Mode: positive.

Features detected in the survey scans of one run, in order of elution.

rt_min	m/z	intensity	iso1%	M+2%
0.08	158.003	2.4e1	-	-
0.10	114.966	1.4e1	-	-
0.17	118.945	1.5e1	-	-
0.18	117.937	2.6e1	-	-
0.21	186.958	2.7e1	-	-
0.23	118.941	1.4e1	-	-
0.25	143.961	2.4e1	-	-
0.26	107.954	1.0e1	-	-
0.28	142.963	2.2e1	-	-
0.34	158.005	1.3e1	-	-
0.37	130.968	4.4e1	-	-
0.41	143.957	2.8e1	-	-
0.41	139.963	1.3e1	-	-
0.43	117.938	2.1e1	-	-
0.45	112.957	1.1e1	-	-
0.47	135.947	1.6e1	-	-
0.48	186.958	3.2e1	-	-
0.52	117.937	2.4e1	-	-
0.52	139.966	1.6e1	-	-
0.52	142.964	1.5e1	-	-
0.55	143.960	2.6e1	-	-
0.57	130.969	5.1e1	-	-
0.62	145.932	2.5e1	-	-
0.64	186.956	2.6e1	-	-
0.70	100.025	4.8e1	-	-
0.70	443.877	4.6e1	-	-
0.70	499.895	3.5e1	-	-
0.70	241.996	2.8e1	-	-
0.70	713.794	2.4e1	-	-
0.70	678.817	2.3e1	-	-
0.70	932.764	1.2e1	-	-
0.71	526.892	5.9e1	-	-
0.71	129.029	5.7e1	-	-
0.71	496.913	5.0e1	-	-
0.71	483.854	4.9e1	-	-
0.71	450.896	4.5e1	-	-
0.71	117.946	4.4e1	-	-
0.71	498.903	4.3e1	-	-
0.71	110.264	4.3e1	-	-
0.71	105.004	4.2e1	-	-
0.71	149.953	2.9e1	-	-
0.71	683.807	2.9e1	-	-
0.71	583.899	2.8e1	-	-
0.71	587.826	2.7e1	-	-
0.71	616.862	2.3e1	-	-
0.71	970.768	2.2e1	-	-
0.71	956.778	2.2e1	-	-
0.71	867.829	1.8e1	-	-
0.71	110.309	1.4e1	-	-
0.72	525.901	5.4e1	-	-
0.72	704.779	4.3e1	-	-
0.72	222.909	3.4e1	-	-
0.72	900.787	3.4e1	-	-
0.72	115.991	3.1e1	-	-
0.72	584.888	3.0e1	-	-
0.72	153.034	2.8e1	-	-
0.72	224.906	2.7e1	-	-
0.72	358.851	1.8e1	-	-
0.73	482.851	3.7e1	-	-
0.73	451.904	3.7e1	-	-
0.73	558.851	3.2e1	-	-
0.73	538.875	2.0e1	-	-
0.73	101.025	1.2e1	-	-
0.74	132.999	4.6e1	-	-
0.74	123.042	4.3e1	-	-
0.74	265.930	3.9e1	-	-
0.74	145.940	2.5e1	-	-
0.74	185.962	2.4e1	-	-
0.85	310.830	6.1e1	-	-
0.85	348.780	4.9e1	-	-
0.85	540.788	2.8e1	-	-
0.85	279.043	1.5e1	-	-
0.85	120.064	4.8e1	-	-
0.87	203.055	5.4e1	-	-
0.87	105.109	2.3e1	-	-
0.90	304.155	2.4e1	-	-
0.91	117.074	6.3e1	-	-
0.91	427.088	6.1e1	-	-
0.92	115.039	3.2e1	-	-
0.92	351.076	2.8e1	-	-
0.93	259.091	5.0e1	-	-
0.93	1049.314	4.5e1	-	-
0.93	134.048	4.3e1	-	-
0.94	558.086	4.6e1	-	-
0.94	673.163	4.4e1	-	-
0.94	451.044	3.9e1	-	-
0.95	134.043	3.9e1	-	-
0.95	133.060	3.6e1	-	-
0.96	613.149	5.7e1	-	-
0.96	776.107	4.6e1	-	-
0.96	455.104	4.4e1	-	-
0.96	860.124	4.1e1	-	-
0.96	229.153	6.2e1	-	-
0.96	1201.225	5.0e1	-	-
0.96	499.111	3.3e1	-	-
0.97	519.005	2.9e1	-	-
0.98	169.011	5.1e1	-	-
0.98	585.107	3.9e1	-	-
0.98	143.032	2.2e1	-	-
0.98	624.054	2.0e1	-	-
0.98	965.188	2.0e1	-	-
0.99	625.055	3.7e1	-	-
0.99	210.945	2.9e1	-	-
0.99	607.082	2.5e1	-	-
0.99	603.051	2.3e1	-	-
1.00	222.939	2.8e1	-	-
1.01	565.064	3.9e1	-	-
1.03	739.138	1.8e1	-	-
1.03	120.068	1.6e1	-	-
1.04	723.198	4.9e1	-	-
1.04	776.093	3.2e1	69	-
1.04	775.131	1.5e1	-	-
1.05	490.174	3.6e1	-	-
1.05	495.025	2.7e1	-	-
1.05	210.940	2.7e1	-	-
1.05	145.047	2.4e1	-	-
1.05	113.963	1.2e1	-	-
1.06	275.988	3.6e1	-	-
1.06	127.041	3.2e1	-	-
1.06	874.060	1.8e1	-	-
1.07	275.993	3.5e1	-	-
1.07	495.018	2.7e1	-	-
1.07	361.942	1.6e1	-	-
1.07	174.894	1.4e1	-	-
1.08	116.070	1.4e1	-	-
1.09	138.054	1.8e1	-	-
1.09	305.133	1.5e1	-	-
1.09	519.008	1.5e1	-	-
1.11	157.013	3.3e1	-	-
1.12	123.044	1.6e1	-	-
1.12	165.056	1.3e1	-	-
1.12	393.986	1.8e1	-	-
1.12	177.962	1.1e1	-	-
1.13	435.005	1.7e1	-	-
1.15	264.018	2.9e1	-	-
1.15	205.951	2.1e1	-	-
1.15	141.955	1.5e1	-	-
1.15	145.053	1.4e1	-	-
1.16	322.968	3.4e1	-	-
1.16	242.993	3.3e1	-	-
1.16	348.066	1.3e1	-	-
1.17	543.137	2.1e1	-	-
1.17	189.036	2.0e1	-	-
1.17	143.033	1.6e1	-	-
1.18	368.004	1.6e1	-	-
1.19	130.047	5.4e1	-	-
1.19	138.052	1.4e1	-	-
1.19	134.040	1.4e1	-	-
1.21	138.999	1.9e1	-	-
1.21	265.011	1.7e1	-	-
1.23	325.043	4.2e1	-	-
1.23	130.051	3.5e1	-	-
1.23	314.076	2.5e1	-	-
1.23	111.016	1.5e1	-	-
1.23	128.951	1.3e1	-	-
1.23	517.004	1.0e1	-	-
1.24	147.078	4.3e1	-	-
1.24	201.089	1.5e1	-	-
1.24	158.962	1.4e1	-	-
1.26	141.961	2.6e1	-	-
1.26	130.964	1.1e1	-	-
1.28	127.039	2.1e1	-	-
1.28	113.966	1.8e1	-	-
1.28	264.020	1.3e1	-	-
1.28	263.956	1.2e1	-	-
1.29	396.027	2.9e1	-	-
1.29	130.968	1.5e1	-	-
1.29	115.038	2.2e1	-	-
1.29	138.059	1.3e1	-	-
1.31	460.195	4.4e1	-	-
1.31	407.001	1.5e1	-	-
1.31	145.047	1.2e1	-	-
1.32	424.004	1.4e1	-	-
1.33	136.062	5.0e1	-	-
1.33	124.042	3.7e1	-	-
1.33	189.037	3.5e1	-	-
1.33	112.047	2.8e1	-	-
1.33	101.025	1.6e1	-	-
1.34	152.060	4.2e1	-	-
1.34	143.033	1.8e1	-	-
1.35	138.052	1.1e1	-	-
1.36	230.985	3.3e1	-	-
1.36	393.990	3.0e1	-	-
1.38	128.952	2.1e1	-	-
1.40	130.967	1.9e1	-	-
1.41	147.074	1.9e1	-	-
1.42	104.055	4.4e1	-	-
1.42	123.043	4.4e1	-	-
1.43	104.051	3.0e1	-	-
1.43	158.966	2.3e1	-	-
1.44	348.073	5.0e1	-	-
1.44	134.045	1.7e1	-	-
1.45	276.120	1.1e1	-	-
1.47	115.042	1.5e1	-	-
1.48	261.060	1.8e1	-	-
1.49	452.990	2.9e1	-	-
1.49	329.936	1.1e1	-	-
1.50	165.056	6.3e1	-	-
1.50	405.984	6.2e1	-	-
1.50	143.036	6.0e1	-	-
